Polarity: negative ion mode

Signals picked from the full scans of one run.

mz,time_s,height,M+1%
157.865,492,7.1e0,-
102.948,493,2.1e1,-
123.900,493,9.4e0,-
511.236,493,1.3e1,-
141.866,493,1.3e1,-
164.837,493,7.1e0,-
114.930,494,1.3e1,-
162.838,494,1.1e1,-
118.987,494,7.1e0,-
217.859,495,8.6e0,-
126.875,495,3.0e0,-
117.925,496,1.6e1,-
101.932,496,7.1e0,-
163.891,496,2.0e0,-
966.442,496,2.0e0,-
1057.270,496,2.0e0,-
180.897,496,2.0e0,-
102.948,497,2.2e1,-
136.893,497,9.1e0,-
133.899,497,2.0e0,-
100.934,497,1.5e1,-
184.867,497,7.7e0,-
169.897,497,3.0e0,-
218.864,498,1.4e1,-
125.927,498,1.4e1,-
205.841,498,9.3e0,-
127.869,498,2.6e1,-
153.874,498,7.1e0,-
372.775,498,2.0e0,-
206.971,499,2.2e1,-
147.891,499,4.1e0,-
186.841,499,2.0e0,-
103.921,500,1.5e1,-
178.974,500,1.2e1,-
123.869,500,3.0e0,-
511.242,501,1.6e1,-
122.889,501,5.1e0,-
173.867,501,1.1e1,-
188.840,501,4.1e0,-
225.890,502,4.1e0,-
129.861,502,3.1e0,-
227.892,502,2.0e0,-
128.928,502,4.1e0,-
117.930,503,1.3e1,-
127.867,503,2.5e1,-
125.923,503,1.6e1,-
100.923,503,1.2e1,-
160.896,503,3.0e0,-
146.936,504,2.0e1,-
141.868,504,1.1e1,-
165.906,504,6.1e0,-
565.679,504,2.0e0,-
317.834,504,2.0e0,-
132.908,504,2.0e0,-
1163.223,504,2.0e0,-
101.936,504,1.0e1,-
177.912,504,3.0e0,-
102.948,505,2.8e1,-
195.809,505,1.0e1,-
199.849,505,6.1e0,-
138.865,505,5.1e0,-
119.904,505,5.1e0,-
117.927,506,2.4e1,-
141.865,506,8.9e0,-
103.919,506,1.8e1,-
134.888,506,1.3e1,-
183.008,506,1.3e1,-
162.841,507,1.5e1,-
190.914,507,6.1e0,-
188.848,507,6.0e0,-
425.100,507,4.1e0,-
171.901,507,4.1e0,-
138.896,507,3.0e0,-
174.832,508,4.1e0,-
214.859,508,2.0e0,-
134.979,508,9.1e0,-
129.861,509,4.1e0,-
168.984,509,3.0e0,-
101.939,509,6.1e0,-
125.871,510,3.3e1,-
144.924,510,1.1e1,-
242.804,510,3.0e0,-
143.862,510,5.1e0,-
135.901,511,1.1e1,-
1976.925,511,2.0e0,-
710.573,511,2.0e0,-
125.921,512,1.6e1,-
325.193,512,3.0e0,-
217.861,512,1.7e1,-
178.974,512,1.0e1,-
114.932,512,9.2e0,-
143.862,512,5.1e0,-
542.737,512,4.1e0,-
241.777,512,2.0e0,-
125.873,513,3.5e1,-
677.136,513,3.0e0,-
809.408,513,2.0e0,-
169.878,513,6.1e0,-
195.810,514,1.6e1,-
129.865,514,5.1e0,-
